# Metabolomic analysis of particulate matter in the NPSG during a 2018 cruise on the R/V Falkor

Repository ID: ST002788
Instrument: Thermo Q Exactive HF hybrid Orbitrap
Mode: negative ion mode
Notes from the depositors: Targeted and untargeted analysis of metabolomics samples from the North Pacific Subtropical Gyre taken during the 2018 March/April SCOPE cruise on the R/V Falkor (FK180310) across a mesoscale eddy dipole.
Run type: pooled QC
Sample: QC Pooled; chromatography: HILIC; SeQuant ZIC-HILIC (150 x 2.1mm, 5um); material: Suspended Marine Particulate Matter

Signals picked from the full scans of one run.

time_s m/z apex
106 214.080 1.2e5
106 166.050 1.1e5
106 215.129 1.0e5
106 546.825 9.2e4
106 200.174 1.5e5
106 261.135 1.3e5
106 125.035 1.2e5
107 377.279 1.2e5
107 250.921 1.1e5
107 239.140 1.1e5
108 242.176 5.1e5
108 117.055 1.4e5
109 82.029 3.9e5
109 227.464 2.0e5
109 290.133 9.5e4
110 65.997 3.6e5
110 108.019 2.4e5
110 186.078 2.0e5
110 114.019 1.9e5
110 138.066 1.9e5
110 124.051 1.7e5
110 96.056 1.7e5
110 137.035 1.4e5
110 93.008 1.4e5
111 61.036 2.4e5
111 331.177 1.7e5
111 345.156 1.5e5
112 129.091 4.7e5
112 122.035 1.6e5
112 283.907 1.3e5
112 311.170 1.2e5
113 91.029 7.2e5
113 113.060 2.8e5
113 66.009 2.0e5
113 110.035 1.8e5
113 111.019 1.6e5
113 74.024 1.3e5
113 325.185 1.3e5
113 331.140 1.1e5
114 60.974 1.8e5
114 329.161 1.3e5
114 409.868 1.3e5
115 207.012 2.1e5
115 185.118 1.6e5
115 61.009 1.6e5
115 124.998 1.4e5
116 178.843 1.9e5
116 155.107 9.8e4
117 176.843 3.5e5
117 158.911 2.9e5
117 160.911 2.7e5
117 145.086 1.7e5
117 187.134 1.3e5
117 283.119 1.2e5
117 312.914 9.8e4
118 180.840 2.2e5
118 165.019 1.6e5
118 285.135 1.5e5
118 112.985 1.1e5
118 102.055 1.1e5
118 167.071 9.5e4
118 171.102 4.6e5
118 250.921 1.5e5
118 299.114 9.8e4
118 195.906 9.0e4
119 328.880 1.1e5
119 123.044 1.1e5
120 60.870 6.5e5
120 114.935 6.3e5
120 187.097 3.6e5
120 60.974 1.7e5
120 257.140 1.6e5
120 198.078 1.5e5
120 122.035 1.2e5
120 191.092 1.2e5
120 301.166 1.1e5
120 154.086 1.1e5
120 206.937 9.1e4
121 185.082 6.2e5
121 87.008 6.0e5
121 241.108 2.1e5
121 227.093 1.8e5
121 225.113 1.4e5
121 405.213 1.1e5
121 393.274 1.0e5
122 237.125 4.2e5
122 219.124 3.5e5
122 335.172 3.5e5
122 157.086 3.4e5
122 180.033 2.2e5
122 173.118 2.0e5
122 299.150 1.9e5
122 349.188 1.2e5
122 199.061 1.0e5
123 291.145 4.6e5
123 245.103 4.4e5
123 201.077 4.1e5
123 261.135 3.6e5
123 169.086 2.2e5
123 247.119 1.9e5
123 131.071 1.9e5
123 127.075 1.9e5
124 125.060 2.0e5
124 243.088 1.9e5
124 261.099 1.3e5
124 235.082 1.2e5
125 203.092 5.6e5
125 305.125 1.8e5
125 277.166 1.3e5
125 215.129 1.1e5
125 205.160 1.0e5
126 227.461 2.1e5
126 151.039 1.2e5
126 293.161 1.1e5
126 205.108 1.1e5
126 114.985 9.5e4
127 150.055 1.7e5
127 247.082 1.3e5
128 129.055 5.7e5
128 177.076 4.9e5
128 60.967 4.8e5
128 107.024 2.8e5
128 61.027 2.3e5
128 83.049 1.9e5
128 97.040 1.3e5
128 239.140 1.2e5
129 120.056 6.4e5
129 171.067 5.5e5
129 130.040 5.3e5
129 118.040 5.1e5
129 157.051 5.0e5
129 105.045 4.7e5
129 143.071 4.1e5
129 136.051 3.1e5
129 60.957 2.9e5
129 75.993 2.9e5
129 235.119 2.8e5
129 187.061 2.5e5
129 60.975 1.5e5
129 74.024 1.4e5
129 60.016 1.3e5
129 203.056 1.2e5
129 82.029 3.7e5
130 92.024 5.3e5
130 134.035 5.2e5
130 163.062 4.3e5
130 68.013 4.1e5
130 162.067 2.7e5
130 172.062 2.3e5
130 95.024 2.0e5
130 125.035 1.9e5
130 331.177 1.4e5
130 363.167 1.4e5
130 169.086 1.3e5
131 178.841 1.9e5
132 114.935 4.9e5
132 61.017 3.9e5
132 61.036 3.1e5
133 61.004 1.7e5
134 89.023 1.7e5
134 217.072 1.5e5
134 278.133 9.6e4
135 132.983 2.0e5
135 336.889 1.4e5
135 243.160 1.4e5
135 180.033 1.3e5
135 301.129 9.8e4
135 151.039 9.8e4
136 156.942 3.8e5
136 71.013 1.0e5
136 158.008 9.7e4
137 61.009 2.0e5
137 148.961 9.6e4
138 114.935 5.3e5
138 311.169 1.2e5
139 87.044 4.8e5
139 93.000 1.2e5
139 352.895 1.1e5
139 301.166 9.3e4
140 74.990 2.4e5
140 263.114 2.0e5
140 134.960 1.1e5
141 114.935 5.7e5
141 182.955 1.6e5
141 138.019 1.3e5
141 191.092 1.3e5
141 166.050 1.2e5
141 92.021 1.2e5
141 122.060 1.1e5
143 209.045 2.1e5
143 61.004 1.5e5
144 61.010 2.1e5
144 303.903 2.0e5
144 167.071 9.8e4
145 117.055 1.4e5
145 74.024 1.1e5
146 82.040 5.2e5
146 65.013 5.0e5
146 119.034 2.0e5
146 299.151 1.6e5
146 93.008 1.5e5
146 562.875 1.0e5
147 68.013 5.1e5
147 81.045 4.4e5
147 138.066 2.6e5
147 186.078 2.5e5
147 110.035 2.4e5
147 60.974 2.1e5
147 198.078 2.0e5
147 125.035 1.9e5
147 108.019 1.5e5
147 261.135 1.3e5
148 60.870 6.1e5
148 117.928 1.6e5
149 131.035 5.5e5
149 105.045 5.3e5
149 171.067 4.9e5
149 163.062 2.9e5
149 133.051 2.6e5
149 162.067 2.4e5
149 144.056 2.0e5
149 331.140 1.1e5
149 389.183 1.0e5
150 157.051 4.0e5
150 169.086 1.1e5
151 60.967 5.4e5
151 227.202 1.4e5
151 239.140 1.3e5
151 290.133 1.0e5
152 114.935 5.1e5
153 61.115 6.9e5
153 121.029 5.8e5
153 303.903 1.5e5
153 78.918 1.5e5
153 378.874 1.5e5
153 235.082 1.3e5
153 71.013 9.0e4
154 61.027 2.6e5
154 319.140 1.4e5
154 206.950 1.3e5
154 347.886 1.2e5
155 205.160 1.1e5
155 189.113 9.9e4
156 157.015 1.9e5
157 60.957 2.3e5
157 60.979 2.0e5
157 286.923 1.7e5
157 356.886 1.4e5
157 198.078 1.3e5
158 200.173 1.6e5
159 127.076 1.3e5
159 243.088 1.2e5
160 114.935 6.7e5
161 334.897 5.7e5
161 60.974 1.8e5
161 96.008 1.4e5
161 110.035 1.4e5
161 331.141 1.1e5
162 84.008 2.2e5
162 243.160 1.1e5
163 400.868 5.1e5
163 124.990 4.1e5
163 96.959 2.5e5
163 61.010 1.9e5
163 231.124 1.1e5
163 495.836 1.1e5
164 186.113 2.2e5
164 60.977 1.3e5
164 389.183 1.2e5
164 158.008 1.1e5
164 123.044 9.4e4
164 352.895 1.8e5
164 225.113 1.1e5
165 92.024 6.7e5
165 81.045 6.0e5
165 68.013 5.9e5
165 65.997 5.9e5
165 138.066 3.9e5
165 111.055 3.9e5
165 122.035 3.5e5
165 95.024 3.3e5
165 124.051 3.0e5
165 125.035 2.1e5
165 74.024 1.8e5
165 97.040 1.7e5
165 506.833 1.7e5
165 405.214 1.3e5
165 283.119 9.5e4
166 120.056 7.2e5
166 131.035 6.3e5
166 130.040 5.6e5
166 105.045 5.4e5
166 121.051 5.4e5
166 134.035 5.2e5
166 82.029 5.2e5
166 118.040 5.2e5
166 136.051 5.0e5
166 148.051 4.6e5
166 157.051 4.6e5
166 171.067 4.6e5
166 123.055 4.4e5
166 150.067 4.1e5
166 163.062 3.9e5
166 159.066 3.8e5
166 147.067 3.6e5
166 146.072 2.7e5
166 189.077 2.7e5
166 90.009 2.4e5
166 144.056 2.2e5
166 331.177 2.0e5
166 418.867 1.9e5
166 100.039 1.7e5
166 134.071 1.7e5
166 161.046 1.7e5
166 89.023 1.6e5
166 146.035 1.4e5
166 108.056 1.4e5
166 191.093 1.3e5
166 347.887 1.3e5
166 165.019 9.5e4
167 198.078 2.4e5
167 373.188 1.7e5
167 257.939 1.6e5
167 168.004 1.6e5
167 363.167 1.5e5
167 225.089 1.1e5
168 96.987 2.1e5
168 205.160 1.1e5
168 60.016 1.1e5
168 77.968 9.5e4
169 345.156 1.3e5
169 166.050 1.1e5
169 562.875 1.1e5
169 261.135 1.1e5
169 181.958 9.8e4
170 299.150 1.1e5
170 249.098 1.1e5
171 239.140 1.3e5
171 151.039 1.0e5
172 367.883 1.2e5
172 262.908 9.7e4
172 150.055 8.9e4
173 61.002 5.4e5
173 154.947 1.5e5
173 285.135 1.5e5
173 319.140 1.1e5
174 227.457 2.2e5
174 286.923 1.2e5
174 303.903 1.2e5
174 139.076 1.0e5
175 60.870 6.0e5
175 61.115 5.7e5
175 409.868 1.3e5
175 311.169 1.3e5
175 130.040 3.4e5
176 123.901 2.8e5
176 141.965 9.5e4
176 349.188 8.9e4
177 60.967 7.0e5
178 61.017 5.4e5
178 96.969 1.1e5
180 199.097 2.1e5
180 336.889 1.9e5
180 125.899 1.8e5
180 336.328 1.6e5
181 203.056 9.5e4
181 299.114 8.8e4
182 131.035 4.8e5
182 186.078 3.4e5
182 133.051 3.4e5
182 61.027 2.9e5
182 122.035 2.8e5
182 162.067 1.7e5
182 189.113 1.3e5
182 150.055 1.0e5
183 129.060 4.9e5
183 61.009 1.6e5
183 78.918 1.6e5
183 247.083 1.1e5
183 359.172 9.3e4
184 182.955 1.1e5
184 111.081 9.3e4
184 277.166 8.8e4
185 196.910 4.9e5
185 137.035 4.8e5
185 126.904 2.1e5
185 138.066 1.9e5
185 99.019 1.7e5
185 124.998 1.6e5
185 96.008 1.4e5
185 198.923 1.4e5
185 93.045 3.0e5
185 169.086 1.2e5
185 345.156 1.0e5
185 200.174 9.6e4
186 65.013 4.8e5
186 92.024 4.2e5
186 93.008 2.0e5
186 227.460 1.9e5
186 110.035 1.8e5
